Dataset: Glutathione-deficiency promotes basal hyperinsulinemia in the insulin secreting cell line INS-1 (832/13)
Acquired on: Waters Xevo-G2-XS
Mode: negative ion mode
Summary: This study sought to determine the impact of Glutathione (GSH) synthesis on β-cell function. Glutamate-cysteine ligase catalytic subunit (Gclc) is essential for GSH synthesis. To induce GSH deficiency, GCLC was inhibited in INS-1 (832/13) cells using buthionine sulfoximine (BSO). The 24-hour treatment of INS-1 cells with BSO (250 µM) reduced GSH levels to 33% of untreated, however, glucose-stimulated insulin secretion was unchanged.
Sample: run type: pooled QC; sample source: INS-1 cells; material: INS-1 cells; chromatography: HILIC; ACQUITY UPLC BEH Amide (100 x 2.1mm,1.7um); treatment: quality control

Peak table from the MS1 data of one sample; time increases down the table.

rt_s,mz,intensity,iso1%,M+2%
65,822.571,1.1e4,-,-
65,229.038,1.3e4,-,-
65,220.146,9.5e3,-,-
66,383.315,9.5e3,-,-
66,837.485,6.9e3,-,-
67,889.508,7.3e3,-,-
67,871.613,7.9e3,-,-
67,836.478,1.5e4,-,-
67,810.463,1.3e4,45,-
67,165.054,9.4e3,-,-
68,797.584,6.9e3,-,-
69,309.170,1.1e4,-,-
69,273.063,8.7e3,-,-
69,135.048,3.2e4,-,-
69,480.307,7.2e3,-,-
69,398.094,1.9e4,-,-
69,813.548,1.1e4,-,-
70,843.591,4.8e4,-,-
70,343.089,1.6e4,-,-
70,593.169,1.4e4,30,14
70,552.320,1.3e4,29,-
70,298.079,7.5e3,-,-
70,194.012,2.7e4,-,-
70,256.233,2.5e4,11,-
70,107.035,1.0e4,-,-
70,862.561,6.4e3,56,-
70,782.560,7.9e3,-,-
71,211.097,4.8e4,-,-
71,297.084,2.1e4,-,-
71,344.084,6.1e3,-,-
71,248.076,2.9e4,14,-
71,357.049,9.4e3,-,-
71,345.154,8.7e4,15,-
71,434.025,1.6e4,24,-
72,896.633,1.4e4,51,-
72,282.251,1.0e4,-,-
72,920.634,6.2e3,56,-
72,115.075,3.8e4,7,-
72,167.106,2.5e4,13,-
72,332.058,2.0e4,17,37
72,412.164,9.6e3,29,-
72,874.654,8.8e3,48,-
72,922.650,7.9e3,49,-
72,847.609,1.3e4,-,-
72,872.633,1.2e4,48,-
72,764.802,9.8e3,-,-
73,356.048,5.1e4,-,-
73,822.580,1.0e4,-,-
73,871.615,7.9e3,-,-
73,836.547,7.1e3,-,-
73,327.184,6.6e3,-,-
73,129.054,1.1e4,-,-
74,171.101,6.0e4,9,-
74,248.079,2.8e4,-,-
74,557.297,4.7e4,26,12
75,232.922,1.3e4,-,-
75,686.480,1.4e4,-,-
76,282.251,9.1e3,-,-
76,139.005,1.9e4,-,-
77,256.233,2.6e4,-,-
77,248.076,2.7e4,-,-
77,79.956,8.3e3,-,-
77,753.530,7.5e3,-,-
78,822.572,9.4e3,-,-
78,529.264,9.2e3,30,-
78,779.550,1.2e4,-,-
78,369.299,1.2e4,-,-
78,758.565,1.1e4,-,-
78,547.318,6.7e3,35,-
79,232.925,1.6e4,-,-
79,523.319,1.5e4,31,15
79,248.970,1.7e4,-,-
79,847.589,1.2e4,-,-
79,222.079,1.1e4,16,-
80,776.829,6.7e3,-,-
80,313.165,8.2e3,-,-
81,327.182,6.2e3,-,-
81,256.233,2.6e4,-,-
82,503.349,2.2e4,27,9
82,501.334,2.4e4,29,-
82,248.079,2.3e4,-,-
82,256.958,9.3e3,-,-
82,282.251,8.1e3,-,-
83,797.537,9.7e3,-,-
83,248.970,1.8e4,-,-
84,353.047,2.4e4,22,-
84,719.529,6.4e3,-,-
84,209.153,6.2e3,-,-
84,872.572,6.2e3,-,-
85,781.552,6.4e3,-,-
86,138.056,5.0e4,-,-
86,108.044,7.8e3,-,-
86,282.251,7.8e3,-,-
86,248.970,1.7e4,-,-
86,136.039,7.0e3,-,-
87,475.318,5.8e4,22,8
87,315.253,1.4e4,19,-
87,473.302,9.2e3,28,-
90,248.076,1.8e4,-,-
90,235.118,3.0e4,-,-
91,136.006,7.8e3,-,-
93,823.561,4.0e4,-,-
93,847.591,1.1e4,-,-
93,848.552,8.7e3,-,-
93,165.056,2.5e4,-,-
93,341.083,6.5e3,-,-
94,232.922,3.7e4,-,-
94,256.962,1.6e4,-,-
94,447.287,6.2e3,32,-
94,282.251,9.5e3,-,-
95,734.491,1.2e4,-,-
95,157.086,2.8e4,-,-
95,237.090,8.2e3,-,-
96,719.486,1.9e4,-,-
96,342.087,5.7e4,14,6
96,332.057,2.1e4,15,38
96,398.095,2.0e4,-,-
96,727.513,6.2e3,-,-
96,356.048,6.0e4,18,9
96,434.025,2.4e4,23,-
96,333.207,2.1e4,23,-
96,355.283,1.4e4,25,-
96,183.101,9.2e3,-,-
96,734.487,1.3e4,55,-
96,187.132,1.0e4,-,-
96,552.320,9.9e3,34,-
96,847.609,8.5e3,-,-
96,107.035,7.8e3,-,-
96,593.169,7.4e3,28,-
96,735.488,6.9e3,-,-
97,253.214,6.3e3,-,-
97,282.254,9.4e3,-,-
97,342.272,8.0e3,-,-
97,181.024,6.9e3,-,-
97,234.920,6.2e3,-,-
98,248.973,1.8e4,-,-
98,236.123,6.4e3,-,-
98,781.549,6.2e3,-,-
98,256.237,3.5e4,11,-
98,363.250,7.0e3,-,-
98,784.580,6.6e3,46,-
98,337.235,6.2e3,-,-
98,341.269,3.5e4,-,-
98,211.097,2.9e4,-,-
98,284.267,2.3e4,-,-
98,297.152,1.5e4,-,-
98,248.079,1.2e4,-,-
98,217.109,7.0e3,-,-
98,782.547,6.4e3,-,-
99,232.925,6.5e4,-,-
99,167.106,1.5e4,-,-
99,214.913,1.4e4,-,-
99,234.923,7.0e3,-,-
99,256.958,2.4e4,18,-
100,687.480,1.0e4,-,-
100,264.157,7.7e3,-,-
100,292.060,6.7e3,-,-
100,895.622,6.5e3,-,-
100,822.569,7.3e3,-,-
101,256.958,1.8e4,-,-
101,645.448,1.7e4,-,-
101,701.502,7.8e3,-,-
102,848.559,6.6e3,-,-
102,256.237,2.2e4,-,-
102,822.579,7.6e3,-,-
102,847.603,7.8e3,-,-
103,790.839,2.1e4,-,-
104,236.120,7.2e3,-,-
104,247.119,1.6e4,-,-
104,141.016,7.9e3,-,-
105,235.118,6.0e4,-,-
105,335.165,6.2e3,-,-
105,256.233,2.1e4,-,-
105,207.123,1.3e4,-,-
105,301.106,1.1e4,19,37
105,719.533,7.0e3,-,-
105,217.106,6.6e3,-,-
105,716.795,1.7e4,-,-
106,212.222,2.5e4,-,-
106,122.071,1.2e4,-,-
106,872.564,8.3e3,54,-
106,903.594,6.8e3,-,-
107,256.962,1.6e4,-,-
107,928.604,7.3e3,-,-
107,882.613,7.9e3,-,-
107,900.590,6.1e3,53,-
107,904.606,9.3e3,-,-
107,848.550,6.1e3,-,-
108,847.598,7.9e3,-,-
108,907.625,7.5e3,65,-
108,312.170,7.2e3,-,-
108,798.528,1.1e4,-,-
108,265.146,8.3e3,-,-
109,121.027,6.6e4,-,-
109,772.575,1.6e4,-,-
109,782.551,7.1e3,-,-
109,555.272,7.1e4,-,-
109,691.509,1.2e4,-,-
109,701.498,9.1e3,-,-
109,872.557,6.9e3,-,-
